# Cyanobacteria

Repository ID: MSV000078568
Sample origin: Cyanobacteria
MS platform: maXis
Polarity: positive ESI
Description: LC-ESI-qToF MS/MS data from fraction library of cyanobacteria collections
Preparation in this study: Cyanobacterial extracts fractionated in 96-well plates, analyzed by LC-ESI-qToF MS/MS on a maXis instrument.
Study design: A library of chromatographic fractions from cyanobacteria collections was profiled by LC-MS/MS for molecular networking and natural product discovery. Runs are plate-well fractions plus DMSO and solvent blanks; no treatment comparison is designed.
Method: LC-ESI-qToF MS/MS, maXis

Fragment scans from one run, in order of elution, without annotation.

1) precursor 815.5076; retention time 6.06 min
strong (>30%): 331.152 419.238
medium (5-30%): 179.067 187.071 199.073 219.099 274.144 285.147 287.161 304.161 313.134 332.154 385.233 420.242 421.242 424.218 813.434 815.511

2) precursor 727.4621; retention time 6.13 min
strong (>30%): 727.459
medium (5-30%): 107.087 184.070 185.036 202.131 255.142 357.177 385.188 395.213 395.241 397.206 407.253 419.242 468.006 475.767 647.677 689.042 708.354

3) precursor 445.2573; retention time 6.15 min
strong (>30%): 207.098 285.145 445.253
medium (5-30%): 137.063 179.068 205.082 215.106 219.106 239.095 245.114 246.111 247.131 339.153 357.170 375.185 397.198 399.216 400.217

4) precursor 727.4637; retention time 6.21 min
strong (>30%): 727.462
medium (5-30%): 151.131 199.103 204.054 212.096 213.039 233.107 234.121 235.124 263.116 273.150 315.197 337.231 414.284 417.224 418.161 419.238 617.196

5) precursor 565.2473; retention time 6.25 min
strong (>30%): 550.216 565.244
medium (5-30%): 213.978 220.091 249.184 257.107 273.098 386.239 434.197 478.240 519.250 521.215 522.230 536.242 537.245 547.225 550.593 551.209

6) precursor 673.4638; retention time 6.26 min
strong (>30%): 337.233 359.216
medium (5-30%): 191.069 231.097 235.132 239.093 246.111 257.113 338.239 341.205 342.204 360.221 361.231 363.210 670.418 673.465
weak (<5%): 123.952 225.083

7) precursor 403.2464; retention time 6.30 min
strong (>30%): 219.098 313.141 401.230 403.246
medium (5-30%): 149.097 178.094 191.103 220.105 234.119 247.134 314.147 315.153 339.200 359.209 369.236 385.236 386.246 387.244

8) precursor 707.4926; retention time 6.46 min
strong (>30%): 707.490
medium (5-30%): 184.078 192.092 215.142 223.025 245.110 247.206 291.050 337.198 357.166 369.239 392.252 393.190 397.248 401.218 494.759 497.281 538.334

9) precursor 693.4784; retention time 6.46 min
strong (>30%): 385.230 693.475
medium (5-30%): 333.207 341.204 359.193 359.223 377.205 380.309 382.301 383.237 387.254 392.294 393.191 401.220 452.248 511.150 568.308 616.264

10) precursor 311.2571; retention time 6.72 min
strong (>30%): 311.255
weak (<5%): 95.082 135.914 155.180 175.122 185.960 191.990 214.911 221.751 234.780 259.167 260.909 270.306 276.205 277.905 286.103 295.244 309.126

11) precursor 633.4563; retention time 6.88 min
strong (>30%): 633.453
medium (5-30%): 109.094 145.061 263.126 299.190 323.215 337.238 349.179 355.273 361.754 369.235 396.084 397.682 405.191 475.736 485.256 524.778 593.181

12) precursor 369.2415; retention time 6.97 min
strong (>30%): 369.240
weak (<5%): 137.058 155.086 179.146 199.152 214.911 254.157 266.108 277.092 287.120 316.163 319.150 324.273 332.140 335.216 348.671 356.801 364.189

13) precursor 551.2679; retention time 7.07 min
strong (>30%): 551.262
medium (5-30%): 154.086 207.019 295.094 302.030 308.918 344.114 384.207 461.287 463.212 465.245 479.293 505.260 507.201 522.231 533.251 534.256 549.319

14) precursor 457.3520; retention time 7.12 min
strong (>30%): 457.350
medium (5-30%): 130.998 175.022 192.075 193.106 217.122 218.097 219.053 317.155 325.219 347.149 353.186 363.100 371.679 378.223 420.734 439.214 445.245

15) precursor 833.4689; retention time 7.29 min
strong (>30%): 833.466
medium (5-30%): 301.087 304.182 343.236 361.243 387.129 453.230 593.244 605.259 608.311 617.254 633.322 634.330 745.377 747.392
weak (<5%): 369.269 831.399 831.446

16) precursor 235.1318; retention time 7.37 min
strong (>30%): 235.130
medium (5-30%): 112.851 117.044 122.056 123.047 127.116 132.067 144.071 150.069 154.069 159.055 162.061 171.116 187.089 195.085 201.101 201.973 218.012

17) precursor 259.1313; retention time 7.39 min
strong (>30%): 178.986 180.986 189.163 210.112 239.093 257.106 259.129
medium (5-30%): 117.072 119.090 134.944 152.070 153.065 161.067 201.107 223.120 225.101 239.198 243.148

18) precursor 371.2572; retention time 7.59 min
strong (>30%): 371.257
medium (5-30%): 273.189 369.233 369.295
weak (<5%): 110.077 143.138 156.057 164.982 184.168 193.078 239.240 239.853 267.105 275.193 287.140 309.127 314.060 349.113

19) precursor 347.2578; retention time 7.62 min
strong (>30%): 347.256
medium (5-30%): 134.099 157.102 171.118 174.101 175.114 175.146 182.061 190.100 195.135 221.132 247.158 266.201 271.308 272.144 301.107 316.035 336.171

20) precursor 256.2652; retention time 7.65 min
strong (>30%): 256.264
medium (5-30%): 94.857 124.041 146.065 147.077 163.081 179.967 193.164 202.095 209.043 210.101
weak (<5%): 119.900 144.135 186.993 203.021 213.918

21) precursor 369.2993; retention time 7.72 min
strong (>30%): 369.298
medium (5-30%): 367.232
weak (<5%): 115.961 228.049 269.191 273.071 278.183 279.230 291.015 300.210 312.915 318.133 320.349 321.147 326.696 337.812 348.184 367.285

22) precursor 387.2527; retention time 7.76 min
strong (>30%): 217.119 258.159 299.163 387.251
medium (5-30%): 178.096 191.104 218.127 221.119 257.149 259.164 260.174 261.146 275.163 300.165 369.239 370.243
weak (<5%): 135.081 287.164

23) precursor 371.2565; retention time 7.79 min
strong (>30%): 371.255
medium (5-30%): 120.128 128.059 130.994 159.112 163.076 213.120 227.040 265.189 269.959 272.177 281.155 296.185 303.187 304.262 335.916 369.238 369.295

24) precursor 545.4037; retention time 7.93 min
strong (>30%): 545.401
medium (5-30%): 113.097 157.018 228.753 235.132 241.197 243.095 244.145 297.146 319.146 449.873 462.802 498.196 504.283 505.262 505.302 521.255 543.305

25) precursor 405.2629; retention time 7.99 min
strong (>30%): 405.260
medium (5-30%): 119.086 147.019 162.990 235.078 285.118 290.147 297.146 361.683 364.288
weak (<5%): 141.124 205.148 211.158 217.155 217.193 249.178 393.249 402.236

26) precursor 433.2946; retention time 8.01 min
strong (>30%): 433.291
medium (5-30%): 167.039 207.108 229.150 251.126 335.070 336.185 347.218 348.220 363.252 391.825 415.278
weak (<5%): 163.116 177.021 229.108 317.225 398.221 414.214

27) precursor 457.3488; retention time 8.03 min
strong (>30%): 457.349
medium (5-30%): 117.057 163.111 167.874 262.029 267.147 271.088 280.095 281.188 283.128 293.117 294.226 298.199 319.142 354.676 400.994 409.228 410.234

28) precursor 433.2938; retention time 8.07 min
strong (>30%): 433.292
medium (5-30%): 387.246 415.280
weak (<5%): 132.087 226.954 251.163 269.158 293.216 378.293 385.230 388.252 409.094 413.306 413.388 417.335 417.388 431.276 431.320

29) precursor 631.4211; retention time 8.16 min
strong (>30%): 631.417
medium (5-30%): 109.030 135.131 158.959 189.119 195.033 241.190 293.100 305.757 306.178 323.083 335.161 345.242 349.270 423.301 449.185 469.384 506.847

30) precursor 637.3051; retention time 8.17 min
strong (>30%): 561.250 637.304
medium (5-30%): 474.244 562.253 563.265 635.331
weak (<5%): 205.054 226.944 312.222 346.204 408.141 518.269 532.219 535.264 547.253 576.905 633.455 634.409

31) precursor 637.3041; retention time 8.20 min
strong (>30%): 561.249 637.302
medium (5-30%): 226.954 363.241 430.917 473.195 562.250 563.269
weak (<5%): 179.098 202.095 256.138 277.176 348.664 392.879 416.711 518.257 546.258 633.492

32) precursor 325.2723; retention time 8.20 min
strong (>30%): 325.270
medium (5-30%): 116.039 135.124 137.098 166.164 185.144 191.112 277.213 279.217 283.072 284.174 285.273 293.173 295.105 302.883 303.277 305.232 307.978

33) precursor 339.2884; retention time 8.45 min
strong (>30%): 339.286
medium (5-30%): 105.070 139.055 147.111 149.104 177.164 207.099 254.103 279.136 293.230 297.138 297.214 299.155 312.190 318.183 319.238 325.280 336.777

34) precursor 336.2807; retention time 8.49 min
strong (>30%): 336.279
medium (5-30%): 178.132 187.131 205.147 218.191 236.138 257.145 259.137 264.169 295.713 298.182 307.067 317.200 317.300 322.240 326.034 329.208 332.336

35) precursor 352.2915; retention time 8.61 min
strong (>30%): 352.294
medium (5-30%): 124.005 137.061 168.093 181.155 195.180 213.190 228.212 241.104 251.272 255.889 277.182 311.179 313.158 313.194 314.202 332.895 333.279

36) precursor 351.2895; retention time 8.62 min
strong (>30%): 351.289
medium (5-30%): 333.275 349.268
weak (<5%): 111.122 167.145 182.198 185.147 215.133 243.039 272.917 293.278 308.097 311.154 311.287 313.306 331.310 331.716 348.266

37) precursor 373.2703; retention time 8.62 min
strong (>30%): 373.271
medium (5-30%): 100.023 119.869 169.011 190.147 192.070 203.146 220.780 235.888 268.265 283.845 310.172 352.315 353.179 371.253 371.334
weak (<5%): 298.303 311.193

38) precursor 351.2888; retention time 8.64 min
strong (>30%): 351.287
medium (5-30%): 93.070 139.154 169.199 170.158 177.161 193.119 241.094 282.134 293.888 296.195 299.675 328.190 328.392 331.317 336.251 349.191 349.266

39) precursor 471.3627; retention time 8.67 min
strong (>30%): 471.362
medium (5-30%): 144.080 200.197 200.952 212.098 240.995 265.033 313.288 323.169 339.287 350.311 393.240 413.149 413.817 425.371 434.230 451.347 468.302

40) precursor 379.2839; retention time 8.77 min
strong (>30%): 295.193 313.205 331.215 379.283
medium (5-30%): 109.065 194.139 229.190 233.115 277.179 301.212 314.212 325.726 333.237 339.945 346.231 371.788 377.242 377.308

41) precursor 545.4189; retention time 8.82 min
strong (>30%): 545.417
medium (5-30%): 121.066 216.024 237.103 270.980 295.049 334.203 345.223 359.139 387.292 388.817 390.306 408.281 425.359 451.224 506.229 507.586 543.388

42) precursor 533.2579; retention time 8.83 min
strong (>30%): 533.255
medium (5-30%): 157.108 206.965 219.056 256.144 279.160 292.899 373.158 447.221 461.241 490.219 501.230 505.252 515.241 515.420 518.225 530.404 531.386

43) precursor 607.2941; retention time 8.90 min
strong (>30%): 607.290
medium (5-30%): 460.224 461.231 533.255 534.253 535.267 536.271
weak (<5%): 327.226 434.248 447.209 462.237 506.227 507.282 508.263 517.253 519.231 550.249 579.295

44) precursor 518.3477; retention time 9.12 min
strong (>30%): 177.005 197.045 235.134 251.032 254.065 270.316 313.180 383.202 479.128 479.364 485.335 487.371 515.351 518.346
medium (5-30%): 221.064 263.135 301.187 346.271

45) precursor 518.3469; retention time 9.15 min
strong (>30%): 89.049 90.975 111.048 137.095 177.021 235.133 241.057 253.077 263.171 270.314 276.080 340.230 372.304 409.102 417.201 473.320 495.002 500.330

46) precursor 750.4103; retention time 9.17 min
strong (>30%): 709.378 710.383 711.378
medium (5-30%): 110.107 693.351 712.376 713.385 747.448 748.424 748.472 750.402
weak (<5%): 257.064 455.725 517.338 546.333 695.337 696.337 742.971

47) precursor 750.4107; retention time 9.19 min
strong (>30%): 709.378 710.381 711.378 712.381
medium (5-30%): 169.054 226.956 239.102 265.254 288.921 693.330 695.337 710.002 713.386 747.002 747.461 748.471
weak (<5%): 377.306 414.879

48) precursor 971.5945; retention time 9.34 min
strong (>30%): 971.590
medium (5-30%): 257.064 463.137 547.232 659.353 702.842 731.375 772.792 787.452 793.652 841.514 883.495 883.646 884.502 885.507 886.494 953.582
weak (<5%): 926.576

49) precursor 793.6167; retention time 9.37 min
strong (>30%): 793.620
medium (5-30%): 135.124 287.202 313.276 331.234 331.275 373.184 467.368 468.382 593.758 611.423 790.592
weak (<5%): 175.035 226.954 463.693 538.237 614.386 730.740

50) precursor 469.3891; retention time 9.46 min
strong (>30%): 466.535 467.536 469.391
medium (5-30%): 121.062 135.092 226.956 258.101 268.261 279.350 287.191 315.222 342.205 366.815 428.361 457.661 467.282 467.353 467.436

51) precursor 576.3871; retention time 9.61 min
strong (>30%): 576.382
medium (5-30%): 166.091 199.230 210.109 226.958 279.013 290.923 294.137 304.939 424.924 442.860 521.227 540.445 573.407 573.445 573.905 574.454 574.535

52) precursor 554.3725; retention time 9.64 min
strong (>30%): 554.373
medium (5-30%): 121.064 282.275 295.296 304.193 306.893 327.672 333.182 365.139 369.274 385.414 417.255 435.750 533.592 534.301 540.284 551.342 552.396

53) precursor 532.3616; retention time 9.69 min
strong (>30%): 532.358
medium (5-30%): 165.090 191.004 194.936 230.062 259.141 261.260 262.923 340.220 377.207 406.178 430.924 441.240 471.812 477.275 529.410 530.382 530.531

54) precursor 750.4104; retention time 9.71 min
strong (>30%): 709.382 710.384 711.381
medium (5-30%): 712.385
weak (<5%): 331.151 404.326 451.090 677.305 693.358 697.448 709.248 709.566 710.275 711.504 713.387 747.869 748.611 750.405

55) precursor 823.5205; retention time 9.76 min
strong (>30%): 823.516
medium (5-30%): 171.074 214.095 218.147 226.951 313.268 327.164 370.882 443.194 453.269 482.231 497.313 498.241 567.281 568.295 580.453 613.952 723.503

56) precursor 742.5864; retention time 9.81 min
strong (>30%): 742.581
medium (5-30%): 236.144 428.337 430.281 446.349 447.347 496.359 498.368 500.352 514.370 640.476 708.578 724.571 725.573 726.581
weak (<5%): 226.958 709.586 710.590

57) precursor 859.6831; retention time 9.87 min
strong (>30%): 441.332 442.336 793.613
medium (5-30%): 181.074 184.069 226.954 279.117 298.262 315.173 428.852 443.350 538.920 575.553 581.388 736.724 761.229 794.608 854.952

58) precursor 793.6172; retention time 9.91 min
strong (>30%): 793.616
medium (5-30%): 226.955
weak (<5%): 111.080 256.010 313.273 320.338 320.862 321.187 418.271 451.301 522.588 524.836 623.263 640.746 711.367 777.630 791.272 791.511

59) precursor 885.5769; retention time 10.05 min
strong (>30%): 495.300 496.305
medium (5-30%): 226.947 413.261 497.310 885.586
weak (<5%): 158.967 411.486 414.273 425.347 430.832 492.550 494.569 495.577 496.096 549.238 609.274 610.671

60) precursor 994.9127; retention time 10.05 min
strong (>30%): 522.594 523.603
medium (5-30%): 171.120 199.028 226.955 313.271 341.207 347.193 351.240 359.256 446.795 456.839 483.709 521.400 524.621 566.890 923.955 992.633

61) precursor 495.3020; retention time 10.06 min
strong (>30%): 495.298
medium (5-30%): 226.951 487.262
weak (<5%): 123.114 219.186 239.053 248.120 270.316 294.950 295.221 331.285 395.356 424.896 427.843 430.915 478.305 492.681 493.239

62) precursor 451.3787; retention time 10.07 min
strong (>30%): 413.268 451.374
medium (5-30%): 105.074 133.100 136.860 165.085 179.100 195.100 290.261 303.333 369.216 398.786 413.342 414.264 424.506 449.290 449.360 449.472

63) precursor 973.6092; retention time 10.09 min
strong (>30%): 226.951 843.475 844.474 973.608
medium (5-30%): 247.134 313.272 339.086 362.926 587.233 587.533 659.354 679.436 699.341 702.850 704.631 845.478 955.613 956.602

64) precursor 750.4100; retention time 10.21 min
strong (>30%): 709.380 710.383 711.380
medium (5-30%): 712.381 713.383
weak (<5%): 214.159 226.947 413.262 653.321 654.326 679.605 693.347 694.346 695.356 709.280 713.984 714.368 750.415

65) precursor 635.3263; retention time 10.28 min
strong (>30%): 226.952 635.321
medium (5-30%): 158.963 176.944 294.938 362.926 430.916 447.209 460.223 461.235 561.282 562.288 563.301 564.301 607.325 631.566 633.416 633.443

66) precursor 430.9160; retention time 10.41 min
strong (>30%): 226.952 429.370
medium (5-30%): 100.909 133.105 147.094 158.965 159.125 163.109 173.128 176.878 179.106 224.057 225.161 239.179 305.986 370.276 383.182 388.362

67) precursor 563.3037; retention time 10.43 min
strong (>30%): 563.300
medium (5-30%): 226.952 281.056 362.927 430.927 433.197 434.256 435.253 436.259 447.225 448.220 461.228 533.250 534.257 535.304 536.270 536.310 561.352

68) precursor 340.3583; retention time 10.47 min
strong (>30%): 340.357
medium (5-30%): 137.058 163.152 176.992 190.909 268.307 271.082 272.980 297.887 298.300 307.287 307.859 308.149 323.875 338.101 338.200 338.336

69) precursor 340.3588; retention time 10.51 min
strong (>30%): 340.359
medium (5-30%): 249.791 322.330 338.341
weak (<5%): 134.923 135.050 149.129 197.996 198.150 253.879 264.270 265.722 301.001 301.219 317.715 321.306 332.163 338.127

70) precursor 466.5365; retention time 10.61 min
strong (>30%): 466.536
medium (5-30%): 158.969 159.972 184.889 226.949 270.244 284.812 336.011 352.808 362.921 430.126 434.874 451.355 463.277 463.505 463.766 464.211 464.525

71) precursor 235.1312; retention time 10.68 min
strong (>30%): 235.130
medium (5-30%): 135.053 161.968 195.005 208.118 212.009 212.897 215.008 220.955 223.263 233.110

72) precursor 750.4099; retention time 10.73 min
strong (>30%): 709.383 710.387 711.381
medium (5-30%): 226.949 442.874 693.355 712.384 746.848 747.857
weak (<5%): 295.881 346.790 362.916 407.189 498.893 648.133 653.327 695.351 710.806

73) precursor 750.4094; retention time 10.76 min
strong (>30%): 709.380 710.384 711.376
medium (5-30%): 226.954 521.221 623.348 693.347 710.475 712.386 713.376 746.836 750.404
weak (<5%): 251.900 269.104 473.152 487.178 679.599 748.855

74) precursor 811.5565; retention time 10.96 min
strong (>30%): 811.555
medium (5-30%): 185.041 226.953 301.090 357.143 430.910 461.355 462.365 497.309 499.253 569.330 570.322 597.362 669.419 711.396 793.548 808.622 809.515
